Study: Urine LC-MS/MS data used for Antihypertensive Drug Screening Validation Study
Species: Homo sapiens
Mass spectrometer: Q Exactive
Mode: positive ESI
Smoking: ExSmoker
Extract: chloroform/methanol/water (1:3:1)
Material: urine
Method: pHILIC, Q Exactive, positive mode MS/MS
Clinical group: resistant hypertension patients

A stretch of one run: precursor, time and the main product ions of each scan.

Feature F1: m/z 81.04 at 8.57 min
strong (>30%): 53.9977 54.0343
weak (<5%): 79.0231

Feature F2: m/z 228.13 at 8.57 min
strong (>30%): 114.0657 115.0695
medium (5-30%): 72.0805 115.0624
weak (<5%): 70.0649 86.0710 87.0742 113.1069 166.0974 210.1119

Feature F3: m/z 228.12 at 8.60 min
strong (>30%): 114.0657 115.0694
medium (5-30%): 115.0624
weak (<5%): 70.0649 72.0805 86.0710 87.0742 166.0974 210.1119 228.1236

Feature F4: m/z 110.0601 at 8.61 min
strong (>30%): 110.0597
medium (5-30%): 67.0419 82.0653 86.0597
weak (<5%): 55.0543 65.0386 72.0810 74.0964 80.0491 92.0496 95.0363 95.0600 104.0822

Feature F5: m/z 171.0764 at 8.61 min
strong (>30%): 95.0602 96.0685 125.0707 125.1077 171.0753
medium (5-30%): 68.0498 97.0758
weak (<5%): 54.0342 56.0497 57.0575 72.0444 81.0449 84.0809 108.0804 109.0763 111.0553 128.0575 153.0650

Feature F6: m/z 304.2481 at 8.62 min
strong (>30%): 69.0699 111.1174
medium (5-30%): 53.0026 55.0547 199.1687
weak (<5%): 71.0492 83.0858

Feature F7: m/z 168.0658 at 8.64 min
strong (>30%): 122.0602 150.0551 168.0659
medium (5-30%): 53.0391 67.0545 94.0650 96.0444 104.0493 108.0443 112.0397 123.0682 126.0554 140.0713
weak (<5%): 51.0231 80.0491 81.0336 89.0596 93.0572 95.0601 109.0526 132.0436

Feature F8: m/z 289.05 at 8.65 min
strong (>30%): 62.9294 193.9979 289.0471
medium (5-30%): 112.0510 122.9616 123.9819 217.0133
weak (<5%): 71.0605 78.0750 114.0669 121.9655 125.0719 136.9772 151.9770 166.0041 175.9879 236.0843

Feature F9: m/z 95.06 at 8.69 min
strong (>30%): 53.9978 54.0344 68.0498 95.0601
weak (<5%): 67.0289

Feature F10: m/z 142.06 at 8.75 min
strong (>30%): 96.0639
medium (5-30%): 95.0602
weak (<5%): 54.0342 55.0372 68.0497 69.0532 82.0287 97.0721 142.0609

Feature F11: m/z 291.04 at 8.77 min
strong (>30%): 64.9275 195.9973 291.0439
medium (5-30%): 112.0508 124.9593 125.9804 219.0136
weak (<5%): 70.0288 71.0605 111.9644 123.9649 138.9755 147.9759 153.9761 168.0019 177.9866

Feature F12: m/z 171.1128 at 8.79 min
strong (>30%): 96.0686 125.1079 171.1135
medium (5-30%): 57.0576 72.0446 72.0804 84.0804 95.0602 97.0757 108.0804 125.0708
weak (<5%): 55.0543 56.0498 58.0655 68.0496 81.0447 83.0851 89.0707 98.0970 100.1115 109.0764 112.0746 153.0650 153.1028 154.0867

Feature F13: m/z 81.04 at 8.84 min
strong (>30%): 54.0343
medium (5-30%): 53.9979
weak (<5%): 68.8960 69.9072 74.9513

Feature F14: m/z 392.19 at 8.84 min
strong (>30%): 114.0658 166.0730
medium (5-30%): 124.0500 167.0558
weak (<5%): 86.0718 240.7453

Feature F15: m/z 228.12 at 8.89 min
strong (>30%): 114.0668 115.0694
medium (5-30%): 115.0624
weak (<5%): 86.0712 87.0749

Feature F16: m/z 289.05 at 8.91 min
strong (>30%): 62.9290 193.9983 289.0478
medium (5-30%): 112.0499 122.9617 123.9820 217.0139
weak (<5%): 71.0607 91.9551 104.9508 109.9659 114.0661 121.9654 136.9772 151.9770 166.0041 175.9867

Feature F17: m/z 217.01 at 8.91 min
strong (>30%): 62.9295 193.9983
medium (5-30%): 112.0509 122.9618 123.9819
weak (<5%): 71.0605 72.0804 109.9656 121.9654 136.9772 151.9770 166.0040 175.9872

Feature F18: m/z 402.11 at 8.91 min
strong (>30%): 62.9294 193.9981 289.0475
medium (5-30%): 114.0656 122.9617 123.9815 217.0166
weak (<5%): 80.0939 104.9508 112.0510 121.9654 136.9772 151.9770 166.0041 175.9901 189.2116 201.2348 292.1678 340.9034

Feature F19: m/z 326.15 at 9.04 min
strong (>30%): 194.1030
medium (5-30%): 124.0500 167.0557 212.0947 213.0977
weak (<5%): 55.0295 69.0449 84.0444 96.0559 107.0488 114.0657 130.0502 142.0609 149.0454

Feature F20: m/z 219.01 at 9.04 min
strong (>30%): 64.9275 195.9970
medium (5-30%): 124.9593 125.9803 219.0135
weak (<5%): 71.0605 82.9380 106.9491 111.9644 112.0510 123.9649 138.9755 153.9761 168.0018 177.9866

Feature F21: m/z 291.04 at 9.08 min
strong (>30%): 64.9275 195.9972 291.0438
medium (5-30%): 112.0509 124.9594 125.9805 219.0133
weak (<5%): 71.0605 111.9644 123.9649 138.9755 147.9759 153.9743 154.0468 168.0019 177.9866

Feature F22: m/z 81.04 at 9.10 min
strong (>30%): 53.9978 54.0343
weak (<5%): 65.9110

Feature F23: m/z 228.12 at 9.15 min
strong (>30%): 114.0667 115.0694
medium (5-30%): 115.0624
weak (<5%): 72.0804 86.0710 110.0707 120.8867 126.0339 216.8109

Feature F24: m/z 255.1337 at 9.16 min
strong (>30%): 84.0810 148.1123 175.1227
medium (5-30%): 55.0547 56.0499 67.0544 80.0491 82.0651 94.0648 118.0653 120.0812 132.0807 133.0886 134.0964 146.0972 158.0965 176.1075 219.1121
weak (<5%): 65.0387 91.0543 96.0809 106.0650 107.0730 123.0548 143.0732 163.1228 191.1193 237.1233

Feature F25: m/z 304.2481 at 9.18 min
strong (>30%): 69.0700 111.1164
medium (5-30%): 55.0548 85.0286 199.1683
weak (<5%): 53.0026 60.0809 83.0858 97.0648 127.0383 128.0713 128.9543 140.8417 245.1011

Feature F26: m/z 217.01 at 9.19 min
strong (>30%): 62.9294 193.9982
medium (5-30%): 112.0510 122.9616 123.9819
weak (<5%): 70.0288 70.0655 71.0605 84.0810 109.0763 109.9667 144.1013 145.9783 151.9770 166.0041 175.9879 199.1074

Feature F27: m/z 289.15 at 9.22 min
strong (>30%): 62.9294 114.0657 193.9982
medium (5-30%): 122.9615 123.9819 217.0134
weak (<5%): 91.0543 95.0486 109.9656 112.0498 132.9607 151.9770 205.1548 214.0873 215.0892 265.1326

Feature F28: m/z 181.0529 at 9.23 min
strong (>30%): 69.0336
medium (5-30%): 53.0389 56.9651 65.0386 81.0336 87.0264 99.0438 103.0208 115.0214 145.0314 163.0421 181.0526
weak (<5%): 53.0023 57.0336 61.0289 65.0058 70.9952 71.0492 73.0105 74.9901 82.0413 83.0492 85.0107 97.0285 100.0517 133.0320 135.1720

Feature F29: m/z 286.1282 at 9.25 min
strong (>30%): 85.0287 125.0229 209.0445 286.1291
medium (5-30%): 57.0338 69.0337 79.0179 97.0284 227.0555
weak (<5%): 51.0231 58.0655 60.0809 84.0802 110.0597 129.0793 143.0342 144.1013 267.9890

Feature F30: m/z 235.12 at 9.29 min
strong (>30%): 114.0657
medium (5-30%): 58.0655 62.9293 122.0635 187.8828
weak (<5%): 61.0108 86.0710 88.0392 88.0965 188.8861 210.8998 211.9026 221.2065

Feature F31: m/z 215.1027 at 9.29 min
strong (>30%): 56.0498 72.0810 84.0809 127.0871 128.0710 173.0919
medium (5-30%): 67.0544 70.0654 82.0652 84.0444 98.0601 100.0753 110.0608
weak (<5%): 58.0655 197.0922

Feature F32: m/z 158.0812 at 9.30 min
strong (>30%): 70.0650 98.0601 116.0710
medium (5-30%): 55.0183 56.0499 57.0336 71.0492 72.0810 98.0961 99.0437 112.0757 114.0657 114.1107 140.0712 141.1386 158.0813
weak (<5%): 53.0389 55.0546 57.0700 58.0651 68.0496 69.0334 81.0336 113.1069

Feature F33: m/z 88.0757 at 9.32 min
strong (>30%): 70.0650 88.0753
weak (<5%): 52.9953 53.0389 71.0492 83.0126

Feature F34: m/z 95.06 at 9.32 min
strong (>30%): 53.9978 54.0343 95.0600
medium (5-30%): 68.0496
weak (<5%): 91.9199

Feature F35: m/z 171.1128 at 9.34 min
strong (>30%): 125.1076 171.1134
medium (5-30%): 57.0577 72.0443 81.0447 84.0444 84.0810 108.0805 125.0709 130.0503
weak (<5%): 55.0546 56.0498 58.0655 72.0809 89.0707 98.0969 100.1124 110.0838 111.0919 154.0867

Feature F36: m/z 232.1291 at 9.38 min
strong (>30%): 56.0498 84.0810 127.0872 128.0712 173.0921
medium (5-30%): 67.0544 82.0653 98.0601 100.0754 110.0597 129.1016 197.0926 215.1037
weak (<5%): 55.0547 60.0447 75.0733 81.9758 84.0444 88.0487

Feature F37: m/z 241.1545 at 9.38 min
strong (>30%): 58.0652 241.1533
medium (5-30%): 70.0651 84.0811
weak (<5%): 72.0804 81.0336 98.0962 114.0553 128.1071 168.1010 196.0962

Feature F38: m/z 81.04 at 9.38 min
strong (>30%): 53.9978 54.0343
weak (<5%): 59.8879

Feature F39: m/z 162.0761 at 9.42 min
strong (>30%): 84.0444 98.0600 100.1117 102.0547 126.0553 144.0650
medium (5-30%): 55.0183 55.0547 56.0498 62.0601 62.9293 69.0335 70.0288 70.0649 73.0282 86.0596 96.9207 98.0961 101.0232 116.1067 121.9667 162.0767
weak (<5%): 54.8954 68.0353 120.0652

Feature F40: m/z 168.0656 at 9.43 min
strong (>30%): 96.0442 168.0653
medium (5-30%): 89.0596 94.0649 95.0601 122.0598 123.0677 124.0395 140.0713 150.0549
weak (<5%): 52.8985 52.9818 53.0001 58.0181 58.0655 67.0544 68.0496 80.0498 95.0732 151.0959

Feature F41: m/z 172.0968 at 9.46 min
strong (>30%): 68.0497 114.0553
medium (5-30%): 84.0445 130.0502 172.0968
weak (<5%): 53.0027 62.9293 85.0479 107.9506 126.1103 131.0533

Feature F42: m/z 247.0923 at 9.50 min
strong (>30%): 247.0929
medium (5-30%): 70.0290 71.0129 85.0287 88.0392 90.0549 97.0287 111.0555 115.0393 157.0608
weak (<5%): 53.0023 57.0336 69.0337 84.0444 87.0549 114.0541 114.0660 115.0694 124.0867 132.1026 133.0611 183.0774 199.0727 229.0808

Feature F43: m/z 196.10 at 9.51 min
strong (>30%): 55.0544 96.0444 196.0962
medium (5-30%): 59.0495 83.0494 100.0754 101.0598 121.0282 121.0394
weak (<5%): 53.0389 65.0386 68.0496 87.0441 93.0444 98.9839 108.0442 124.0395 150.0915 151.0624 169.1331

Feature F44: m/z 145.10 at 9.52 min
strong (>30%): 62.9294 121.9667
medium (5-30%): 58.0656 85.0843 99.0997 103.9552
weak (<5%): 59.0687 71.0685 84.0809 98.0961

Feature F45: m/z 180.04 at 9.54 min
strong (>30%): 56.9651
medium (5-30%): 97.9909 105.0334 116.0020
weak (<5%): 74.9753 105.0876 115.0062 134.0124 139.0190

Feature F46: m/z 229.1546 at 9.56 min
strong (>30%): 70.0651 229.1533
medium (5-30%): 58.0652 60.0811 96.0810 142.0866
weak (<5%): 59.0730 68.0497 114.0554 114.0911 115.0694 115.0870 124.0762 126.0916 170.0822

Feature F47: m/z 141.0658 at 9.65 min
strong (>30%): 81.0448 95.0601 123.0548
medium (5-30%): 68.0497 97.0756 141.0653
weak (<5%): 54.0342 70.0649 72.0804 82.0526 98.0961 99.0550

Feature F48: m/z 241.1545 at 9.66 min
strong (>30%): 241.1533
medium (5-30%): 58.0652 70.0651 84.0810 196.0964
weak (<5%): 72.0810 98.0961 128.1072 144.1013 168.1011 224.0929

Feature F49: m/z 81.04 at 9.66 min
strong (>30%): 53.9978 54.0343
weak (<5%): 50.9617 54.0583

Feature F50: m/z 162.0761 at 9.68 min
strong (>30%): 98.0602 126.0554 144.0652
medium (5-30%): 55.0180 55.0543 62.0602 70.0289 70.0649 101.0231
weak (<5%): 56.0498 72.0439 73.0282 100.1115 116.0699 116.1067 162.0766

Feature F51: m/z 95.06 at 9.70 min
strong (>30%): 53.9977 54.0342 95.0600
medium (5-30%): 68.0496
weak (<5%): 67.0289
